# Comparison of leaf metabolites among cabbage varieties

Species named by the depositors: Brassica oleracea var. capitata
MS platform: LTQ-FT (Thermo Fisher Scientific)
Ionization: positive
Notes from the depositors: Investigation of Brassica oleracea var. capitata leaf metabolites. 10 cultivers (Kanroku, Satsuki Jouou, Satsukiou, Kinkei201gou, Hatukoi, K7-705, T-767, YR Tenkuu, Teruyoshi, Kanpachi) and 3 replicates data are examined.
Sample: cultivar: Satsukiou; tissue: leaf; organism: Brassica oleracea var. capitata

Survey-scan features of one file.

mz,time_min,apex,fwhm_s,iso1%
249.206,40.06,1.7e4,35,-
189.015,40.06,1.5e4,64,-
712.466,40.06,1.1e4,13,-
745.501,40.06,9.9e3,23,-
707.493,40.06,9.7e3,34,-
266.232,40.09,3.6e4,21,-
712.488,40.09,1.3e4,43,-
835.518,40.12,1.3e4,23,-
672.467,40.12,1.2e4,34,-
685.508,40.12,8.9e3,21,-
685.466,40.15,1.0e4,45,-
381.035,40.19,4.0e4,24,-
188.019,40.19,2.4e4,27,-
376.306,40.19,2.4e4,13,-
376.022,40.19,1.3e4,17,-
559.364,40.19,9.5e3,31,-
551.853,40.22,2.2e4,36,-
389.111,40.22,1.5e4,77,-
684.467,40.22,1.0e4,46,-
599.503,40.25,1.0e4,13,-
611.275,40.25,8.9e3,19,-
545.943,40.28,1.4e4,22,-
811.440,40.28,8.6e3,17,-
540.927,40.31,1.1e4,193,-
628.194,40.31,9.4e3,14,-
338.342,40.34,4.5e4,53,-
834.409,40.34,1.4e4,11,-
332.279,40.34,1.2e4,17,-
266.232,40.37,4.0e4,13,-
379.034,40.37,1.8e4,13,-
608.267,40.37,1.1e4,46,-
308.000,40.40,3.3e4,20,-
376.305,40.40,2.2e4,7,-
416.213,40.43,2.5e4,7,-
309.997,40.43,2.4e4,17,-
610.296,40.43,1.8e4,31,-
810.436,40.43,1.7e4,106,-
1495.822,40.43,1.7e4,82,-
378.018,40.43,9.9e3,15,-
758.570,40.46,1.6e4,28,-
649.385,40.49,4.7e4,11,-
446.253,40.49,4.0e4,15,-
794.236,40.49,3.0e4,10,-
460.269,40.49,1.9e4,13,-
867.372,40.49,1.8e4,10,-
855.501,40.49,1.6e4,21,-
117.589,40.49,1.2e4,25,-
223.488,40.49,9.2e3,15,-
216.117,40.49,9.1e3,12,-
415.208,40.51,4.2e4,14,-
432.225,40.51,3.8e4,11,-
432.243,40.51,3.4e4,6,-
415.200,40.51,3.2e4,10,-
790.203,40.51,1.9e4,12,-
792.199,40.51,1.6e4,13,-
846.395,40.51,1.3e4,12,-
1119.767,40.51,1.3e4,78,-
712.488,40.51,1.1e4,26,-
532.348,40.54,2.5e4,10,-
415.218,40.54,1.8e4,12,-
532.271,40.54,1.6e4,15,53
339.345,40.54,1.6e4,38,-
299.149,40.54,1.5e4,7,-
189.018,40.54,1.3e4,28,-
1101.633,40.54,1.1e4,15,-
562.344,40.54,1.1e4,14,-
710.451,40.54,9.6e3,23,-
266.232,40.57,3.5e4,10,-
515.321,40.57,1.5e4,8,-
857.517,40.57,1.0e4,57,-
532.307,40.60,8.9e3,15,-
338.341,40.63,4.5e4,14,-
574.491,40.63,1.3e4,76,-
117.590,40.63,1.1e4,51,-
596.476,40.63,1.1e4,9,-
711.482,40.63,1.1e4,11,-
1101.767,40.63,9.9e3,51,-
811.401,40.66,2.2e4,54,-
610.272,40.66,1.2e4,23,-
188.019,40.69,2.3e4,39,-
249.206,40.69,1.6e4,41,-
541.616,40.69,1.5e4,68,-
224.185,40.69,1.1e4,91,-
726.323,40.69,8.8e3,9,-
308.000,40.72,2.0e4,11,-
117.590,40.72,9.7e3,44,-
540.956,40.72,8.5e3,23,-
266.232,40.75,3.7e4,13,-
376.021,40.75,9.3e3,14,-
469.354,40.78,5.9e4,21,-
725.495,40.78,3.3e4,270,-
778.523,40.81,2.4e4,35,-
493.117,40.81,1.4e4,15,-
726.379,40.81,1.0e4,20,-
672.468,40.81,9.3e3,30,-
405.196,40.81,9.1e3,55,-
1102.637,40.84,1.0e4,20,-
599.409,40.87,4.5e4,12,-
266.232,40.87,3.6e4,5,-
541.281,40.87,3.3e4,16,-
710.471,40.87,1.2e4,32,-
684.467,40.87,8.6e3,12,-
188.019,40.90,2.8e4,35,-
376.022,40.90,1.8e4,21,-
378.018,40.90,1.6e4,32,-
609.238,40.90,1.4e4,40,-
709.455,40.90,1.1e4,18,-
561.842,40.90,1.1e4,42,-
341.250,40.90,1.0e4,30,-
810.341,40.90,8.9e3,14,80
696.468,40.93,1.1e4,52,-
1120.729,40.96,5.8e4,701,-
687.487,40.96,1.1e4,29,-
1102.622,40.99,1.1e4,19,-
1146.755,41.01,1.2e4,33,-
338.341,41.04,4.8e4,16,-
249.206,41.04,1.8e4,26,-
343.266,41.04,9.6e3,21,-
405.447,41.04,9.3e3,29,-
728.509,41.07,1.2e4,23,-
284.331,41.10,2.3e4,10,-
309.997,41.10,1.9e4,30,-
608.268,41.10,1.4e4,16,-
315.093,41.10,1.2e4,21,-
189.019,41.13,1.4e4,30,-
1134.745,41.13,1.4e4,26,-
598.491,41.13,1.0e4,23,-
253.086,41.16,2.7e4,42,-
711.483,41.16,1.2e4,12,-
266.232,41.19,3.8e4,9,-
117.589,41.19,1.3e4,24,-
778.523,41.22,4.3e4,81,-
725.476,41.22,8.7e3,30,-
389.270,41.25,1.1e4,31,-
454.279,41.25,1.0e4,10,-
778.499,41.27,5.3e4,142,-
780.545,41.27,4.5e4,125,-
381.035,41.27,3.7e4,12,-
382.029,41.27,3.2e4,38,-
380.022,41.27,2.3e4,282,-
712.488,41.27,1.4e4,54,-
454.287,41.27,1.2e4,12,-
223.486,41.27,1.1e4,14,-
188.019,41.30,2.2e4,12,-
545.944,41.30,1.4e4,16,-
341.251,41.30,1.1e4,33,-
377.032,41.33,1.8e4,75,-
376.051,41.33,1.0e4,35,-
1102.634,41.33,9.9e3,35,-
779.526,41.36,3.2e4,19,-
726.326,41.36,1.5e4,67,-
726.472,41.36,1.0e4,50,-
189.018,41.39,1.6e4,63,-
345.282,41.39,1.2e4,45,-
685.466,41.39,1.2e4,26,-
389.263,41.39,9.6e3,78,-
541.281,41.42,2.3e4,33,-
377.048,41.42,8.5e3,14,-
835.535,41.45,3.0e4,241,-
308.000,41.45,2.7e4,71,-
495.114,41.45,1.9e4,58,-
249.206,41.45,1.8e4,19,-
315.093,41.45,1.5e4,23,-
711.483,41.48,1.3e4,19,-
779.503,41.51,2.7e4,107,-
304.646,41.51,1.1e4,26,-
672.467,41.54,8.9e3,12,-
188.019,41.56,2.5e4,29,-
469.339,41.56,1.0e4,37,-
836.537,41.59,1.7e4,79,-
469.353,41.65,5.2e4,110,-
266.232,41.65,3.5e4,22,-
253.086,41.65,2.0e4,14,-
540.928,41.65,1.0e4,23,-
541.281,41.68,3.3e4,37,-
188.019,41.68,2.7e4,26,-
1119.651,41.68,1.6e4,84,-
1124.723,41.68,1.5e4,96,-
376.021,41.68,1.3e4,23,-
224.185,41.68,1.1e4,16,-
235.165,41.71,9.3e3,40,-
249.206,41.74,1.7e4,35,-
810.938,41.74,1.4e4,63,-
610.211,41.74,1.1e4,38,-
1139.583,41.74,9.3e3,10,-
358.368,41.80,1.6e4,7,-
496.323,41.80,1.2e4,9,-
380.022,41.82,2.1e4,141,-
709.467,41.82,1.7e4,14,-
545.943,41.82,1.6e4,16,-
833.500,41.82,1.4e4,56,-
304.646,41.82,1.1e4,35,-
810.455,41.82,1.1e4,26,-
540.622,41.82,1.0e4,19,-
612.289,41.82,9.2e3,74,-
712.469,41.82,9.1e3,23,-
266.232,41.88,3.6e4,37,-
683.465,41.88,2.3e4,66,-
1119.768,41.88,1.5e4,45,-
778.574,41.88,1.3e4,123,-
